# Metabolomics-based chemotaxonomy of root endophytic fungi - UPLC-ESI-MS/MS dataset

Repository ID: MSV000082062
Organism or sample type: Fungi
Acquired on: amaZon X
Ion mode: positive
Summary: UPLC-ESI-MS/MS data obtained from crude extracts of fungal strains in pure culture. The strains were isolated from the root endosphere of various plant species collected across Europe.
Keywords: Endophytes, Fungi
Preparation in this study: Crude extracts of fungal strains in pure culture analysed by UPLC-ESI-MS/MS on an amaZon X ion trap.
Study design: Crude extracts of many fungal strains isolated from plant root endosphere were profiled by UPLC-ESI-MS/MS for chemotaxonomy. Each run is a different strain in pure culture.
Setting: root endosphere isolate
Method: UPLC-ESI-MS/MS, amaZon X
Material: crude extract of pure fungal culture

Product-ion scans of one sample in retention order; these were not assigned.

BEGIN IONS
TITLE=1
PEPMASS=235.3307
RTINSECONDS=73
131.124 27
147.060 58
157.048 42
159.092 89
161.052 46
175.090 99
176.119 47
184.991 36
189.007 100
191.070 84
193.060 50
203.043 43
207.051 27
217.123 37
END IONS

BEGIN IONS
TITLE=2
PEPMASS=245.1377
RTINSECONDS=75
120.163 85
141.116 13
144.054 22
171.132 19
175.076 13
186.188 63
186.973 12
201.991 13
209.084 14
215.122 12
217.087 100
226.022 21
227.043 25
228.115 18
END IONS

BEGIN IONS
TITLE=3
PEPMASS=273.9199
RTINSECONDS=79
144.084 82
145.103 12
159.062 6
227.078 5
242.047 100
245.093 10
255.081 14
256.066 45
257.230 8
END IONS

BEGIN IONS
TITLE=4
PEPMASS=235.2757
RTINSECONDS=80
132.991 15
142.089 13
147.134 32
157.097 49
159.085 100
161.101 20
175.038 44
175.985 25
185.037 35
189.060 64
189.243 13
191.062 50
203.076 57
207.122 25
END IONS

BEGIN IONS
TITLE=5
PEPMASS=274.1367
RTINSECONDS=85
144.049 48
145.098 6
227.909 9
242.013 100
243.033 6
255.066 14
256.066 37
257.070 5
END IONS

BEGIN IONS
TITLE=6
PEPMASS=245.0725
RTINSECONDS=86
120.097 100
130.960 12
149.178 8
183.202 8
186.193 86
187.005 11
187.215 14
197.048 9
197.897 9
201.893 9
215.003 9
217.106 62
225.082 8
227.129 19
END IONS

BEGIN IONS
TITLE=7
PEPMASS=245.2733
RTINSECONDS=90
120.101 100
120.928 8
147.143 9
151.084 16
168.991 12
186.138 69
199.092 8
200.032 21
201.074 16
215.095 18
215.255 14
217.108 76
226.207 9
236.084 14
END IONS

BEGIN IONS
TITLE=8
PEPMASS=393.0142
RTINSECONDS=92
148.975 22
166.997 9
251.112 9
264.061 11
267.060 21
267.260 9
268.128 100
269.159 25
278.930 18
291.122 9
335.154 11
370.948 10
376.182 9
381.058 8
END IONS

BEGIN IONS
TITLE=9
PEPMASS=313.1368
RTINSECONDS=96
109.132 46
123.070 51
137.103 58
147.084 38
225.047 52
237.188 100
254.011 46
255.023 40
277.042 33
295.136 35
295.792 33
296.030 58
300.803 41
305.999 36
END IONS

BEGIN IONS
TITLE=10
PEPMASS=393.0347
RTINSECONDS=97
148.999 21
251.212 23
267.126 25
268.058 100
268.236 34
269.140 32
278.993 31
291.153 15
309.137 14
351.294 14
371.851 16
376.306 23
377.220 14
389.200 13
END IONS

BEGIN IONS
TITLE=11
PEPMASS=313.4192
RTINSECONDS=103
123.002 48
125.070 37
144.963 60
234.866 45
239.772 43
253.073 100
254.082 37
265.966 35
266.928 39
270.919 94
292.958 46
294.804 38
295.184 43
296.012 79
END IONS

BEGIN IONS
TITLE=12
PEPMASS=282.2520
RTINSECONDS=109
121.076 10
137.055 9
138.959 11
149.151 21
163.080 14
177.083 9
179.972 35
181.091 15
219.991 14
245.146 11
247.225 100
248.206 13
263.230 26
265.212 67
END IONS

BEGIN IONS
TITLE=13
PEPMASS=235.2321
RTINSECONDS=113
131.033 26
139.074 32
147.095 43
151.062 21
157.054 51
159.101 100
175.103 31
185.079 42
189.034 93
191.077 89
193.033 21
203.056 35
207.016 43
217.132 23
END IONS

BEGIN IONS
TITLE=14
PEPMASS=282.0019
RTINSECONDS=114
107.100 14
111.019 15
135.066 22
149.141 11
163.164 17
179.013 13
180.029 39
191.021 15
212.119 11
237.088 11
245.203 18
247.199 100
263.171 43
265.165 83
END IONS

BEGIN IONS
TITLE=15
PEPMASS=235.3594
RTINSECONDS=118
147.096 30
149.057 27
150.984 28
157.091 39
159.060 94
175.072 100
176.025 32
179.102 24
185.038 43
189.113 97
191.140 62
193.050 36
203.049 38
217.111 26
END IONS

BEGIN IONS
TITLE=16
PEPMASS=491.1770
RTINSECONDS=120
229.066 88
249.148 28
368.173 31
410.025 66
425.883 26
430.001 38
431.019 32
432.145 47
445.991 55
455.170 33
472.308 52
473.173 100
474.371 29
489.303 33
END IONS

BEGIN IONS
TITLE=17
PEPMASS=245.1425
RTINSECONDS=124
103.092 13
120.048 82
153.974 21
159.010 13
174.991 27
187.179 11
189.133 14
199.077 33
201.054 16
208.962 12
215.133 26
217.079 100
225.013 17
225.998 13
END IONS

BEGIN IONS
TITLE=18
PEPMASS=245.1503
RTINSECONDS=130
112.916 14
120.129 100
144.959 16
172.069 61
183.116 15
189.042 27
197.053 16
199.920 21
200.124 12
214.916 36
215.061 11
217.002 92
220.959 10
224.908 18
END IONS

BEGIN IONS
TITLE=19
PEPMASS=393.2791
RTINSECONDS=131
148.998 7
185.083 8
213.240 10
251.115 15
265.190 7
267.157 21
268.127 100
269.097 35
312.238 8
335.338 18
370.730 8
374.967 9
376.306 25
377.203 7
END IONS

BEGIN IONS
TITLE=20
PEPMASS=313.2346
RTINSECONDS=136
109.115 98
113.053 55
123.139 44
132.862 44
133.092 54
195.060 43
219.129 100
251.028 42
255.100 39
257.165 67
268.116 73
295.086 86
296.165 80
306.959 39
END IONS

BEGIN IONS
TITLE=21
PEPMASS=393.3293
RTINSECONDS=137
169.093 9
211.199 8
227.093 9
251.116 11
253.034 11
267.100 17
268.135 100
269.111 32
335.132 10
335.310 8
366.398 8
374.138 14
375.288 23
377.327 11
END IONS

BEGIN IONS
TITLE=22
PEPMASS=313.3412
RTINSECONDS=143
109.030 67
123.135 29
137.096 31
163.150 45
171.992 29
237.219 53
251.836 28
257.185 28
265.961 27
269.044 34
293.115 54
294.333 44
295.193 45
296.186 100
END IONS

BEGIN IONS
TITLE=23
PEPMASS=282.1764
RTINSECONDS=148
114.051 14
121.040 12
125.140 11
149.147 33
156.968 12
163.132 16
168.035 12
177.043 13
180.043 39
245.100 11
247.210 100
263.117 15
264.134 20
265.179 100
END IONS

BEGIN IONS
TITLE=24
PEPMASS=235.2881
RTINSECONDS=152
147.075 64
151.095 30
157.078 54
159.093 94
160.987 31
175.100 100
179.054 44
185.019 65
189.045 78
191.123 82
193.019 41
203.071 78
207.115 60
218.906 30
END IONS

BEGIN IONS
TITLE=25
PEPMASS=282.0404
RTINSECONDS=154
135.113 12
149.150 11
161.048 12
163.186 30
177.077 11
180.022 87
181.099 14
245.182 18
247.192 100
248.163 18
263.139 37
263.816 11
264.188 16
265.202 100
END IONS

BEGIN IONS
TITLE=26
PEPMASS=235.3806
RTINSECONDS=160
131.064 22
133.078 23
147.063 34
151.007 21
157.038 19
159.073 100
175.035 53
176.041 69
185.104 24
189.051 52
191.103 46
203.055 65
207.039 34
217.047 22
END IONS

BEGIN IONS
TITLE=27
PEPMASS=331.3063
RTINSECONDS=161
278.154 4
295.150 11
313.235 100
314.156 12
END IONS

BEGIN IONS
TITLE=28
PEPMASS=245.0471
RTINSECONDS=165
120.089 100
131.048 15
132.991 11
135.030 9
144.125 12
186.198 40
187.109 17
187.991 13
197.053 9
199.050 14
215.059 22
217.094 75
225.164 25
226.969 20
END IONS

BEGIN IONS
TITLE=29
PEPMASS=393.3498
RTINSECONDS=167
199.116 11
223.056 10
251.152 28
267.131 24
268.153 100
269.153 32
269.280 11
323.194 9
324.116 8
335.168 13
374.908 10
375.221 22
376.309 8
384.682 8
END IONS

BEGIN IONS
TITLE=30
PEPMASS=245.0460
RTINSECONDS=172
120.048 100
161.145 11
168.115 14
172.022 11
186.225 43
187.236 46
197.058 19
201.213 18
209.068 10
215.060 20
217.089 60
225.058 50
226.140 12
227.044 11
END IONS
